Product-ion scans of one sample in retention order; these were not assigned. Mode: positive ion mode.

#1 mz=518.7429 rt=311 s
s (over 30%): [481.0857 279.0392 507.2339]
m (10 to 30%): [425.0969 335.0299 507.7394 482.0904 261.0262]
w (up to 10%): [407.0844 508.2422 189.1629 219.0174 161.1331 173.1316 347.0661 187.1475 133.1036 201.1672 498.2316 426.1051 145.1002 158.9970 293.0177 217.1588 175.1469 95.0874 159.1157 201.0080]

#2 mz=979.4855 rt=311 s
s (over 30%): [979.4855]
w (up to 10%): [507.1334 457.3687 439.3589 129.0548 437.3427 163.0599 455.3487 440.3567 507.2363 508.1361 481.0848 421.3470 498.2326 147.0657 141.0170 207.1735 85.0299 331.0975 458.3658 740.2992 976.4882 976.9785 205.1565 445.1359 903.4547 489.1270 822.4230]

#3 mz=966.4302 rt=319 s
s (over 30%): [966.4288 217.1188 120.0814]
w (up to 10%): [218.1216 941.6670 962.1788 72.0826 919.9112 70.0676 354.1776 959.4294 941.1689 110.0728 235.1200 959.6837 920.1664 961.9334 919.6744 199.1075 941.9120 959.1812 143.1183 86.0981 961.6813 937.9102 962.4308 336.1669 959.9373]

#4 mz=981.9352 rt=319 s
s (over 30%): [980.4326 274.1410 980.1859 120.0826]
m (10 to 30%): [199.1094]
w (up to 10%): [411.1995 976.1802 143.1195 981.9403 275.1433 956.1721 171.1126 177.0873 72.0828 955.9183 975.9229 973.9393 973.4216 934.1717 256.1295 235.1182 86.0987 110.0725 976.6958 934.4152 961.9197 976.4137 974.1854]

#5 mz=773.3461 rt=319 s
s (over 30%): [120.0816 217.1195]
m (10 to 30%): [143.1179 110.0722 70.0678 219.1483 86.0982]
w (up to 10%): [102.0568 103.0572 121.0851 218.1244 72.0834 354.1785 183.1469 235.1196 336.1721 201.1252 748.1418 767.9473 84.0469 199.1093 374.1694 274.1191 753.7305 156.1044]

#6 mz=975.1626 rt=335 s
s (over 30%): [455.3521 437.3411 456.3564]
m (10 to 30%): [163.0621 120.0815 141.0185 274.1428 438.3463 613.3759 145.0484]
w (up to 10%): [507.1325 419.3321 159.0300 614.3783 261.1866 343.2605 397.3115 289.2157 473.3660 409.3497 207.1772 177.0430 398.3153 110.0727 379.2961 457.3577 631.3842 287.2038]

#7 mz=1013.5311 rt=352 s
s (over 30%): [423.3619 424.3658]
m (10 to 30%): [511.3780 493.3632 147.0639 159.0288 405.3540 481.3674 141.0195 581.3885 129.0545]
w (up to 10%): [203.1795 689.3289 201.1648 163.1502 217.1964 85.0305 207.1754 690.3386 512.3787 191.1810 951.4399 599.3989 317.2150 109.1056 163.0598 135.1174 425.3715]

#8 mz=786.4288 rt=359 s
s (over 30%): [331.0659]
m (10 to 30%): [481.3664 313.0551 120.0821]

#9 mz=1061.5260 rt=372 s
s (over 30%): [1061.5260 477.1202]
w (up to 10%): [145.0493 423.3630 933.4579 459.1130 127.0397 478.1219 914.9764 405.3522 768.4235 163.0583 424.3560]

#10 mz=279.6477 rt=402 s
s (over 30%): [184.0742 125.0009]
m (10 to 30%): [154.9432 104.1083 162.9481 181.0267 136.9319 240.1005 216.9794 180.9556 166.0648 86.0981 198.9670 257.1047 110.9763]
w (up to 10%): [241.1060 131.0029 118.9213 150.0379 126.0028 185.0799 128.9855 146.9986 139.0321]

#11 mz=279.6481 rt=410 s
s (over 30%): [184.0753 104.1084 136.9319 162.9472 112.9918]
m (10 to 30%): [125.0002 198.9693 172.9512 154.9405 216.9786 180.9591 131.0020 228.9814 166.0630 139.0318 86.0989 210.9675]
w (up to 10%): [185.0777 118.9211 214.9626 98.9839 149.0126 192.9597]

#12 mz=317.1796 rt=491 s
s (over 30%): [317.1797]
m (10 to 30%): [110.9767]
w (up to 10%): [209.0758 245.1061]

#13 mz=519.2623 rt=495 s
s (over 30%): [519.2614]
m (10 to 30%): [363.1676]

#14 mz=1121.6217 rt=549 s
s (over 30%): [1121.6200]
w (up to 10%): [843.3951 844.3849]

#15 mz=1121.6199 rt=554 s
s (over 30%): [1121.6215]
w (up to 10%): [798.4460]

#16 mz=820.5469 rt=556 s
s (over 30%): [637.4786 761.4732 820.5450 184.0741 638.4847 762.4811]
m (10 to 30%): [146.9819 185.0769]
w (up to 10%): [639.4865 86.0983 186.0783 465.2421 763.4922 481.2398 597.4881 817.5724]

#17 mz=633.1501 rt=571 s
s (over 30%): [633.1509]
w (up to 10%): [357.0694 358.0676 301.0606 355.0694 223.0632 356.0736 373.1073 431.0871 224.0672 225.0602 300.0618 285.0107 286.0075 287.0045 359.0573 283.0500 374.0990]

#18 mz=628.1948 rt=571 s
s (over 30%): [355.0717 223.0639 299.0630 285.0111 356.0721 359.0267]
m (10 to 30%): [225.0446 371.1023 357.0681 281.0498 286.0107 300.0626 167.0554 429.0882 625.0356 149.0438 224.0679 297.0807]
w (up to 10%): [301.0644 267.0015 360.0313 372.1015 287.0127 373.0832 341.0180 358.0653 361.0272 73.0487]

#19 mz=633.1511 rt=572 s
s (over 30%): [633.1511]
w (up to 10%): [357.0728 301.0599 223.0640 358.0714 227.0445 356.0718 355.0724 299.0609 287.0079 225.0407 431.0995]

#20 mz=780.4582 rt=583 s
s (over 30%): [780.4535 184.0749]
m (10 to 30%): [437.2094 323.1971]
w (up to 10%): [502.2280 595.4728 186.0772 167.9759 324.2028 597.4739]

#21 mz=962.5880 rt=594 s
s (over 30%): [962.5879]
w (up to 10%): [683.3602 681.3455 684.3660 682.3564 799.5291 736.5257]

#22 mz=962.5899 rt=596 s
s (over 30%): [962.5870]
m (10 to 30%): [736.5349]
w (up to 10%): [683.3560 737.5298 681.3405 684.3661 682.3442 799.5331 794.5337 91.0415 184.0754]

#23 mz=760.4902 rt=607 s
s (over 30%): [164.0090 760.4872 619.4701 717.4472 597.4877 120.9668 620.4731]
m (10 to 30%): [598.4943 718.4514]
w (up to 10%): [621.4731 719.4471 439.2199 437.2047 599.4965 617.5206 637.4818 455.2165 145.9971 184.0733 263.2373 182.0203 638.4817 618.5212 482.2599]

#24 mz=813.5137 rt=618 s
s (over 30%): [813.5110]
m (10 to 30%): [184.0742]
w (up to 10%): [533.2735 535.2872 637.4741 534.2740 638.4730 185.0784 536.2964]

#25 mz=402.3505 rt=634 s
s (over 30%): [137.0602 177.0920 138.0672 402.3488]
m (10 to 30%): [136.0520 150.0680]
w (up to 10%): [191.1057 163.0775 178.0967 108.0589 139.0734 149.0621 192.1148]

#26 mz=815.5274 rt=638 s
s (over 30%): [815.5261]
m (10 to 30%): [184.0712 535.2863]
w (up to 10%): [533.2709 190.9011]

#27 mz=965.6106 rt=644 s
s (over 30%): [965.6147]
w (up to 10%): [190.9047 687.3996 681.3392 800.5302 284.8128]

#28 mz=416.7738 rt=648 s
s (over 30%): [151.0755]
m (10 to 30%): [150.0681 191.1097 177.0922 152.0824]
w (up to 10%): [192.1105 205.1219 135.0835 123.0789]

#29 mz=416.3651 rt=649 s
s (over 30%): [151.0762]
m (10 to 30%): [416.3655 150.0685 191.1075 152.0812]
w (up to 10%): [177.0912 122.0727 164.0825 192.1089 163.0762]

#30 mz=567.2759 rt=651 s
s (over 30%): [438.3485 439.3522]
m (10 to 30%): [310.3098 282.2773]
w (up to 10%): [172.0516 440.3564 299.3064 327.3402 311.3070 479.3769 281.2986]

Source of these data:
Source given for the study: food metagenome
Mass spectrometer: maXis
Study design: A broad survey of food and beverage samples (plant, animal, fungal, complex foods and drinks) profiled by untargeted LC-MS/MS after a standard ethanol extraction. The design is a reference catalogue of many food types rather than a controlled intervention.
Sample: method: C18 reverse phase UHPLC, ESI positive, Bruker maXis impact HD; extract: ethanol-water (9:1); food category: beverage_nonalcoholic; material: beverage; setting: liquid
Study: GFOP - Food - Beverage - Data set 1
Tags: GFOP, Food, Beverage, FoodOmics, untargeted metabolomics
